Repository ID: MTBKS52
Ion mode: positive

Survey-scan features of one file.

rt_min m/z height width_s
10.98 113.019 1.8e1 9
10.98 241.897 1.4e1 6
10.99 130.973 3.1e1 5
11.01 184.991 2.1e1 5
11.03 506.274 2.0e1 3
11.03 1009.521 1.0e1 3
11.04 112.519 1.6e1 15
11.04 560.190 1.0e1 4
11.04 307.193 8.1e0 3
11.04 113.967 4.7e1 36
11.04 494.327 1.1e1 4
11.07 982.567 1.2e1 2
11.07 223.989 7.1e0 6
11.07 171.994 7.1e0 3
11.07 101.072 6.9e0 11
11.08 128.955 2.9e1 21
11.08 115.970 2.4e1 12
11.09 130.971 2.6e1 6
11.09 561.195 1.4e1 5
11.09 487.260 4.6e1 4
11.09 635.204 3.2e1 4
11.09 469.137 1.0e1 8
11.10 412.222 2.1e1 5
11.10 620.255 1.0e1 4
11.10 507.261 9.1e0 5
11.11 633.210 4.9e1 24
11.11 527.246 2.7e1 5
11.11 141.000 1.7e1 10
11.11 581.302 1.7e1 4
11.11 596.320 1.4e1 6
11.12 139.992 3.3e1 23
11.12 182.981 1.9e1 4
11.13 617.270 7.1e0 4
11.14 452.253 3.4e1 6
11.14 184.987 2.4e1 7
11.14 637.211 2.3e1 6
11.15 141.966 4.3e1 5
11.15 141.962 4.2e1 6
11.15 113.019 1.1e1 6
11.15 258.881 6.1e0 4
11.16 140.994 1.5e1 5
11.16 153.989 7.4e0 6
11.16 696.414 7.1e0 5
11.17 561.285 3.5e1 7
11.17 259.212 1.1e1 5
11.17 100.014 1.0e1 3
11.17 184.073 7.4e0 10
11.18 581.305 1.2e1 3
11.20 334.251 5.2e1 4
11.20 141.964 3.6e1 4
11.20 338.280 1.7e1 2
11.20 114.981 7.1e0 5
11.21 111.986 1.6e1 3
11.21 1009.534 1.4e1 3
11.21 287.630 1.3e1 5
11.21 498.327 1.3e1 11
11.21 413.208 1.0e1 4
11.21 547.381 9.1e0 3
11.21 511.294 9.1e0 7
11.21 240.100 8.5e0 3
11.22 635.215 4.4e1 8
11.22 261.225 3.9e1 4
11.22 354.280 3.5e1 11
11.23 546.366 4.0e1 8
11.23 532.357 2.4e1 9
11.23 412.219 1.5e1 5
11.23 113.015 1.1e1 4
11.24 130.971 2.7e1 8
11.25 470.242 2.9e1 3
11.25 506.270 2.8e1 6
11.25 182.988 1.2e1 4
11.26 570.241 1.1e1 4
11.26 112.962 8.1e0 3
11.26 499.329 8.1e0 8
11.26 165.988 6.1e0 4
11.26 558.175 3.5e1 10
11.26 128.953 2.4e1 8
11.26 112.516 1.1e1 5
11.26 100.013 7.1e0 5
11.26 532.231 7.1e0 4
11.26 300.988 7.0e0 5
11.27 559.186 2.6e1 6
11.27 515.330 6.1e0 6
11.28 452.251 2.2e1 3
11.28 539.263 1.1e1 6
11.29 527.245 3.9e1 4
11.29 982.556 3.0e1 8
11.29 1009.509 2.4e1 2
11.29 241.886 1.3e1 4
11.29 282.096 1.2e1 3
11.29 117.962 8.1e0 7
11.30 527.252 3.7e1 4
11.30 580.307 2.7e1 3
11.30 169.978 7.1e0 5
11.30 410.178 6.4e0 4
11.31 128.958 2.4e1 4
11.31 538.312 2.2e1 2
11.31 142.966 7.1e0 3
11.31 529.256 2.0e1 8
11.32 632.193 3.0e1 5
11.32 563.203 2.6e1 6
11.32 576.235 9.1e0 5
11.32 533.234 7.8e0 5
11.32 243.211 7.4e0 4
11.33 467.133 1.3e1 5
11.33 1026.572 9.1e0 4
11.34 141.966 4.1e1 4
11.34 489.262 3.5e1 5
11.34 275.200 1.8e1 4
11.34 355.291 1.3e1 6
11.34 1066.461 7.1e0 3
11.35 460.286 2.4e1 7
11.35 287.637 1.9e1 4
11.36 186.969 3.5e1 8
11.37 635.218 4.7e1 8
11.37 140.997 1.3e1 4
11.37 113.019 1.9e1 9
11.37 559.190 1.8e1 3
11.37 524.308 1.6e1 5
11.37 602.294 7.1e0 4
11.38 507.277 4.8e1 10
11.38 141.963 3.4e1 4
11.38 112.519 1.5e1 3
11.39 100.013 7.8e0 8
11.40 1011.534 8.1e0 4
11.41 480.305 5.1e1 8
11.41 130.972 2.0e1 4
11.41 115.965 1.8e1 3
11.41 165.993 1.1e1 6
11.41 1082.493 7.1e0 5
11.42 619.268 2.7e1 6
11.42 500.269 1.1e1 4
11.42 603.242 9.1e0 5
11.42 640.193 9.1e0 4
11.42 498.323 2.1e1 5
11.42 581.284 1.7e1 8
11.42 596.323 1.5e1 5
11.42 540.262 1.1e1 4
11.42 523.137 1.0e1 3
11.42 606.213 6.1e0 4
11.43 542.329 3.0e1 6
11.43 632.208 2.6e1 4
11.43 184.990 2.1e1 6
11.45 287.629 2.6e1 4
11.45 571.242 2.0e1 6
11.45 515.325 2.0e1 2
11.45 112.525 1.2e1 3
11.45 117.965 8.1e0 5
11.46 452.249 4.3e1 4
11.46 561.390 3.0e1 4
11.46 412.214 2.8e1 8
11.46 574.247 1.3e1 5
11.48 1051.631 2.2e1 5
11.48 993.626 1.5e1 4
11.48 634.212 1.0e1 3
11.48 111.522 2.6e1 28
11.48 632.198 2.6e1 3
11.48 545.792 1.5e1 6
11.48 544.785 1.2e1 5
11.49 597.313 4.8e1 8
11.50 139.994 3.2e1 8
11.50 259.208 1.7e1 4
11.50 472.251 7.4e0 7
11.50 481.151 6.3e0 3
11.51 597.321 4.7e1 5
11.51 241.889 1.4e1 3
11.51 992.595 1.3e1 3
11.51 275.196 1.1e1 3
11.52 488.251 3.3e1 16
11.52 279.238 1.8e1 5
11.52 534.361 8.1e0 4
11.53 558.174 1.6e1 5
11.53 302.984 8.2e0 3
11.53 130.968 2.0e1 10
11.53 494.297 8.1e0 5
11.54 569.238 3.2e1 4
11.54 561.402 2.2e1 5
11.54 533.350 1.8e1 6
11.54 553.288 1.0e1 3
11.54 102.129 6.1e0 7
11.55 113.966 3.9e1 7
11.55 186.964 3.4e1 11
11.55 982.566 1.3e1 4
11.55 701.387 7.1e0 5
11.56 141.961 3.7e1 3
11.56 143.960 2.3e1 4
11.56 280.239 1.2e1 4
11.56 240.093 1.0e1 5
11.57 311.024 1.0e1 3
11.57 101.069 8.1e0 5
11.57 650.192 6.1e0 5
11.58 182.972 1.8e1 8
11.58 511.264 9.1e0 4
11.58 155.016 1.4e1 4
11.58 259.209 1.3e1 5
11.58 117.964 1.0e1 4
11.59 184.987 3.1e1 6
11.59 243.885 1.0e1 4
11.59 1074.542 6.1e0 3
11.60 412.214 1.8e1 6
